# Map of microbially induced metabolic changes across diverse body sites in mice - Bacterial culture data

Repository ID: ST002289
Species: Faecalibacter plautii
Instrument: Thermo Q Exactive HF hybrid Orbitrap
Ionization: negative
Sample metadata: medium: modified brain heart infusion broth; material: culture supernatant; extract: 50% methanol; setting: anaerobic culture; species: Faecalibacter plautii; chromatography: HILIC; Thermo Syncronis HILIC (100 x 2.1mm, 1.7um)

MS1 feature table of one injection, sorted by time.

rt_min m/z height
8.11 241.080 9.9e4
8.11 237.087 9.0e4
8.11 331.107 8.8e4
8.11 330.177 4.8e4
8.11 473.223 2.7e4
8.11 349.160 2.5e4
8.11 376.182 2.5e4
8.11 276.101 2.4e4
8.11 386.153 1.7e4
8.11 136.862 1.5e4
8.11 688.326 1.4e4
8.11 302.134 1.4e4
8.11 459.244 1.3e4
8.11 447.186 1.2e4
8.11 320.127 1.1e4
8.12 369.213 4.3e4
8.12 327.166 2.2e4
8.12 275.143 1.8e4
8.12 331.140 1.6e4
8.12 344.108 1.4e4
8.12 440.249 1.2e4
8.12 530.227 1.1e4
8.14 330.166 8.1e4
8.14 293.113 6.7e4
8.14 174.076 5.7e4
8.14 198.049 5.4e4
8.14 364.161 1.6e4
8.14 574.253 1.4e4
8.15 505.195 6.4e4
8.15 360.187 5.2e4
8.15 279.097 5.1e4
8.15 277.085 4.7e4
8.15 435.198 4.5e4
8.15 331.103 4.0e4
8.15 115.920 3.9e4
8.15 406.193 3.3e4
8.15 332.181 3.0e4
8.15 242.125 2.5e4
8.15 386.203 2.4e4
8.15 191.049 2.2e4
8.15 275.070 2.0e4
8.15 526.213 1.4e4
8.16 312.116 9.1e4
8.16 309.108 5.3e4
8.16 642.287 2.1e4
8.17 640.329 7.9e4
8.17 360.176 4.4e4
8.17 383.203 1.7e4
8.19 388.171 1.0e5
8.19 74.024 9.6e4
8.19 267.097 7.5e4
8.19 329.182 6.0e4
8.19 355.197 5.0e4
8.19 216.048 3.6e4
8.19 421.181 3.1e4
8.19 160.061 1.8e4
8.19 385.135 1.4e4
8.19 348.122 1.3e4
8.19 252.098 1.1e4
8.20 114.019 8.4e4
8.20 258.070 4.6e4
8.20 187.072 4.4e4
8.20 372.187 2.2e4
8.20 375.187 2.2e4
8.20 95.025 1.6e4
8.20 408.139 1.4e4
8.20 267.020 1.3e4
8.20 470.260 1.3e4
8.21 315.166 9.8e4
8.21 196.072 7.0e4
8.21 145.061 6.7e4
8.21 560.237 6.6e4
8.21 227.064 3.9e4
8.21 366.213 2.1e4
8.21 306.112 1.6e4
8.22 374.155 9.8e4
8.22 346.160 8.0e4
8.22 256.129 6.9e4
8.22 379.171 3.5e4
8.22 182.056 2.9e4
8.22 575.337 2.9e4
8.22 112.963 1.6e4
8.22 324.116 1.3e4
8.22 337.150 1.3e4
8.22 389.203 1.1e4
8.22 426.234 1.1e4
8.24 288.155 9.5e4
8.24 116.920 4.6e4
8.24 594.251 4.2e4
8.24 704.306 4.1e4
8.24 576.269 2.7e4
8.24 277.121 2.4e4
8.24 369.137 1.8e4
8.24 457.229 1.4e4
8.24 484.239 1.3e4
8.24 241.118 1.2e4
8.25 160.841 6.1e4
8.25 502.773 3.8e4
8.25 102.948 3.7e4
8.25 294.108 2.2e4
8.25 740.321 1.4e4
8.25 498.255 1.3e4
8.25 213.087 1.2e4
8.25 178.071 1.1e4
8.26 318.166 6.5e4
8.26 331.161 6.1e4
8.26 257.074 3.1e4
8.26 388.171 3.0e4
8.26 224.077 1.3e4
8.26 477.281 1.1e4
8.27 132.867 5.1e4
8.27 134.864 3.8e4
8.27 171.077 3.6e4
8.27 442.229 2.9e4
8.27 420.197 1.6e4
8.27 429.197 1.5e4
8.27 601.264 1.4e4
8.27 136.862 1.3e4
8.29 569.292 5.5e4
8.29 328.111 3.4e4
8.29 232.025 2.1e4
8.29 312.116 1.8e4
8.29 167.996 1.5e4
8.30 263.069 3.1e4
8.30 358.172 1.8e4
8.30 573.265 1.5e4
8.31 406.181 3.0e4
8.31 566.257 2.3e4
8.31 318.129 1.5e4
8.31 405.205 1.3e4
8.31 286.140 1.2e4
8.32 560.255 1.0e5
8.32 332.145 8.1e4
8.32 187.941 7.9e4
8.32 245.970 6.6e4
8.32 290.134 6.4e4
8.32 245.042 5.9e4
8.32 301.150 5.5e4
8.32 236.014 4.9e4
8.32 514.250 4.2e4
8.32 165.019 3.7e4
8.32 232.931 3.3e4
8.32 371.192 2.2e4
8.32 309.108 2.1e4
8.32 259.129 1.7e4
8.32 407.165 1.7e4
8.32 500.234 1.5e4
8.32 594.251 1.5e4
8.32 470.224 1.4e4
8.32 361.171 1.4e4
8.32 417.197 1.4e4
8.32 129.019 1.3e4
8.32 335.145 1.2e4
8.32 580.258 1.2e4
8.32 101.072 1.1e4
8.32 359.192 1.1e4
8.32 232.934 1.1e4
8.32 645.308 1.1e4
8.32 364.117 1.1e4
8.34 301.129 1.0e5
8.34 475.202 1.0e5
8.34 685.316 8.6e4
8.34 341.181 7.7e4
8.34 360.140 7.1e4
8.34 716.345 3.8e4
8.34 502.213 3.5e4
8.34 188.103 3.2e4
8.34 489.200 3.1e4
8.34 428.213 2.9e4
8.34 390.869 2.1e4
8.34 501.229 1.9e4
8.34 295.092 1.9e4
8.34 317.019 1.8e4
8.34 362.874 1.8e4
8.34 365.155 1.5e4
8.34 445.192 1.5e4
8.34 384.097 1.3e4
8.34 433.192 1.3e4
8.35 160.841 7.8e4
8.35 162.838 7.6e4
8.35 317.145 4.9e4
8.35 102.948 4.6e4
8.35 431.176 3.5e4
8.35 213.048 2.4e4
8.35 164.835 2.3e4
8.35 287.135 2.0e4
8.35 188.932 2.0e4
8.35 258.915 2.0e4
8.35 380.229 1.9e4
8.35 336.130 1.7e4
8.35 189.931 1.2e4
8.35 657.319 1.1e4
8.36 604.245 5.8e4
8.36 387.187 5.8e4
8.36 373.171 4.6e4
8.36 126.880 4.6e4
8.36 216.098 4.5e4
8.36 306.093 3.2e4
8.36 134.864 3.0e4
8.36 304.150 2.8e4
